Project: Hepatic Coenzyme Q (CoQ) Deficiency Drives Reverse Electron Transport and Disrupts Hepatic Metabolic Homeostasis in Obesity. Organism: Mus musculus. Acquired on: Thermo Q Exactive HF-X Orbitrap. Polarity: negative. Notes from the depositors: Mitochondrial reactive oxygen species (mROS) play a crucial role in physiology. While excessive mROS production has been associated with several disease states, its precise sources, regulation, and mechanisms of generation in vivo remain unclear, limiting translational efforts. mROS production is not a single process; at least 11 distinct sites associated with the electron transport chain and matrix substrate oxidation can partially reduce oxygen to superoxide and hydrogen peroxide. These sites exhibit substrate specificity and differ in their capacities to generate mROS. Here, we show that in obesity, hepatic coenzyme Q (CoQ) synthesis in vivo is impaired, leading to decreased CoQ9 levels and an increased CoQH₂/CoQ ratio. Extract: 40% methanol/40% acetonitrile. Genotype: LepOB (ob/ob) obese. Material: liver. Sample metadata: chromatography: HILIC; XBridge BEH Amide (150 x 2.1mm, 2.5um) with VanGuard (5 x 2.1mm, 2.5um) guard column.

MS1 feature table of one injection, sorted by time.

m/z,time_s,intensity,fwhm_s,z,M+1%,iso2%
244.958,440,8.7e4,17,-,-,-
116.900,440,8.6e4,41,-,-,-
357.077,440,8.5e4,14,-,-,-
243.030,440,7.4e4,15,-,-,-
85.030,440,6.3e4,9,-,-,-
207.036,440,6.0e4,17,-,-,-
214.798,440,6.0e4,33,-,-,-
116.899,440,5.3e4,45,-,-,-
212.800,440,5.3e4,32,-,-,-
71.014,440,4.8e4,16,-,-,-
417.098,440,4.2e4,13,-,-,-
361.074,440,3.4e4,15,-,-,-
283.023,440,2.7e4,15,-,-,-
385.054,440,2.6e4,17,-,-,-
180.935,440,2.6e4,49,-,-,-
246.956,440,2.5e4,15,-,-,-
265.021,440,2.1e4,18,-,-,-
332.660,440,2.0e4,13,-,-,-
391.071,440,2.0e4,18,-,-,-
180.813,440,1.6e4,18,-,-,-
276.714,440,1.6e4,17,-,-,-
351.069,440,1.4e4,10,-,-,-
325.033,441,3.7e4,17,-,-,-
355.011,441,3.3e4,15,-,-,-
207.830,441,3.1e4,36,-,-,-
182.922,441,3.0e4,17,-,-,-
397.070,441,2.3e4,14,-,-,-
439.080,441,2.3e4,14,-,-,-
278.712,441,1.4e4,37,-,-,-
238.757,443,5.4e4,32,-,-,-
157.873,443,3.4e4,87,-,-,-
256.809,443,1.6e4,15,-,-,-
371.043,443,1.6e4,9,-,-,-
388.987,443,1.6e4,11,-,-,-
437.014,443,1.2e4,5,-,-,-
230.040,444,6.6e4,17,-,-,-
289.040,444,6.0e4,13,-,-,-
251.839,444,4.0e4,78,-,-,-
331.050,444,3.5e4,17,-,-,-
313.001,444,3.3e4,11,-,-,-
118.897,444,2.7e4,43,-,-,-
246.848,444,2.3e4,51,-,-,-
330.663,444,2.0e4,10,-,-,-
365.026,444,2.0e4,17,-,-,-
378.973,444,1.9e4,12,-,-,-
336.776,444,1.8e4,104,-,-,-
395.004,444,1.6e4,8,-,-,-
348.994,444,1.5e4,11,-,-,-
134.838,444,1.5e4,49,-,-,-
78.966,445,8.4e4,41,-,-,-
100.969,445,7.5e4,71,-,-,-
181.940,445,6.0e4,26,-,-,-
201.855,445,3.8e4,51,-,-,-
182.922,445,3.6e4,16,-,-,-
157.871,445,2.6e4,29,-,-,-
339.058,445,2.0e4,6,-,-,-
94.975,445,1.9e4,17,-,-,-
187.061,445,1.9e4,37,-,-,-
334.778,445,1.7e4,75,-,-,-
268.851,445,1.6e4,96,-,-,-
407.036,445,1.5e4,17,-,-,-
192.879,445,1.5e4,27,-,-,-
98.990,445,1.5e4,66,-,-,-
119.062,445,1.5e4,52,-,-,-
200.120,445,1.5e4,94,-,-,-
207.927,445,1.5e4,47,-,-,-
402.165,446,8.5e4,8,1,22,-
398.120,448,7.8e4,8,-,-,-
400.099,448,2.6e4,7,-,-,-
195.002,448,2.5e4,13,-,-,-
474.106,448,1.9e4,8,-,-,-
195.102,448,1.8e4,16,-,-,-
279.025,448,1.7e4,5,-,-,-
253.010,449,1.3e5,7,-,-,-
192.989,449,1.0e5,9,-,-,-
152.996,449,7.3e4,8,-,-,-
274.992,449,4.6e4,9,-,-,-
272.086,449,4.6e4,9,-,-,-
197.022,449,4.5e4,8,-,-,-
256.096,449,4.3e4,8,-,-,-
78.959,449,4.1e4,8,-,-,-
256.981,449,2.5e4,8,-,-,-
159.066,449,2.4e4,33,-,-,-
338.099,449,2.4e4,7,-,-,-
159.030,449,2.0e4,8,-,-,-
340.078,449,2.0e4,7,-,-,-
214.971,449,1.8e4,5,-,-,-
219.004,449,1.6e4,8,-,-,-
350.978,449,1.5e4,5,-,-,-
277.054,449,1.5e4,11,-,-,-
195.150,449,1.4e4,22,-,-,-
317.002,449,1.3e4,7,-,-,-
143.046,449,1.3e4,30,-,-,-
188.104,449,1.2e4,5,-,-,-
205.160,449,1.2e4,31,-,-,-
99.972,450,1.1e5,95,-,-,-
187.109,450,4.1e4,8,-,-,-
293.176,450,3.9e4,17,-,-,-
201.934,450,3.5e4,11,-,-,-
159.887,450,2.8e4,32,-,-,-
245.114,450,2.6e4,8,-,-,-
305.064,450,2.6e4,11,-,-,-
335.075,450,2.4e4,5,-,-,-
217.033,450,2.1e4,14,-,-,-
184.919,450,1.8e4,30,-,-,-
135.093,450,1.8e4,80,-,-,-
444.063,450,1.4e4,7,-,-,-
259.918,450,1.4e4,19,-,-,-
261.986,450,1.3e4,6,-,-,-
175.061,450,1.2e4,16,-,-,-
207.015,452,5.2e4,12,-,-,-
198.990,452,3.8e4,31,-,-,-
144.976,452,3.1e4,16,-,-,-
301.908,452,2.4e4,20,-,-,-
85.008,452,1.8e4,46,-,-,-
333.060,452,1.4e4,12,-,-,-
200.986,453,7.7e4,28,-,-,-
258.918,453,6.9e4,31,-,-,-
376.856,453,5.5e4,16,1,25,71
317.922,453,3.6e4,20,-,-,-
278.001,453,3.5e4,8,-,-,-
228.997,453,3.2e4,11,-,-,-
256.922,453,3.2e4,22,-,-,-
144.028,453,3.1e4,12,-,-,-
175.953,453,2.7e4,18,-,-,-
294.887,453,2.5e4,18,-,-,-
157.012,453,2.5e4,9,-,-,-
267.072,453,2.5e4,10,-,-,-
231.060,453,2.4e4,6,-,-,-
132.021,453,2.2e4,111,-,-,-
319.918,453,2.0e4,19,-,-,-
157.943,453,2.0e4,18,-,-,-
216.924,453,1.9e4,19,-,-,-
239.945,453,1.8e4,27,-,-,-
382.843,453,1.5e4,9,-,-,-
206.989,453,1.5e4,11,-,-,-
338.774,453,1.5e4,44,-,-,-
111.009,453,1.4e4,13,-,-,-
182.013,453,1.4e4,55,-,-,-
338.930,453,1.4e4,10,-,-,-
72.009,453,1.4e4,9,-,-,-
208.021,453,1.4e4,11,-,-,-
269.875,453,1.3e4,20,-,-,-
186.039,454,7.7e4,11,-,-,-
314.894,454,5.5e4,20,-,-,-
374.860,454,2.6e4,16,-,-,-
182.989,454,2.2e4,34,-,-,-
188.018,454,1.5e4,11,-,-,-
270.850,454,1.5e4,87,-,-,-
232.925,455,8.1e4,19,-,-,-
343.125,455,1.6e4,7,-,-,-
189.013,455,1.6e4,10,-,-,-
161.057,455,1.5e4,14,-,-,-
146.966,457,1.8e4,13,-,-,-
202.072,460,1.8e4,12,-,-,-
158.910,461,1.0e5,7,-,-,-
103.957,463,1.3e5,197,-,-,-
144.067,463,1.8e4,13,-,-,-
299.912,463,1.8e4,18,-,-,-
274.879,463,1.8e4,20,-,-,-
383.114,464,1.1e5,11,1,16,-
278.013,464,2.2e4,13,-,-,-
404.105,464,1.6e4,21,-,-,-
318.034,465,4.8e4,8,-,-,-
112.986,465,1.6e4,108,-,-,-
341.995,465,1.4e4,8,-,-,-
134.047,465,1.2e4,13,-,-,-
296.052,467,1.3e5,8,-,-,-
236.031,467,9.4e4,7,-,-,-
78.966,467,5.5e4,12,-,-,-
372.953,467,5.5e4,14,-,-,-
378.055,467,3.9e4,8,-,-,-
117.043,467,3.1e4,9,-,-,-
358.026,467,2.1e4,7,-,-,-
430.073,467,1.8e4,5,-,-,-
312.017,467,1.5e4,5,-,-,-
133.014,468,1.5e5,14,1,5,-
175.025,468,6.7e4,13,-,-,-
101.025,468,4.4e4,29,-,-,-
535.152,468,3.4e4,7,-,-,-
72.993,468,3.4e4,14,-,-,-
181.917,468,3.3e4,9,-,-,-
376.136,468,3.0e4,10,-,-,-
117.065,468,2.9e4,7,-,-,-
354.943,468,2.9e4,14,-,-,-
163.025,468,2.9e4,13,-,-,-
356.938,468,2.4e4,14,-,-,-
374.949,468,2.4e4,14,-,-,-
357.042,468,2.4e4,8,-,-,-
296.972,468,2.2e4,12,-,-,-
140.987,468,2.1e4,15,-,-,-
182.922,468,1.9e4,12,-,-,-
459.136,468,1.5e4,7,-,-,-
409.060,468,1.4e4,8,-,-,-
275.039,469,7.3e4,11,-,-,-
154.996,469,4.3e4,13,-,-,-
341.109,469,4.1e4,25,-,-,-
116.974,469,2.9e4,12,-,-,-
215.017,469,2.6e4,10,-,-,-
127.001,469,1.7e4,45,-,-,-
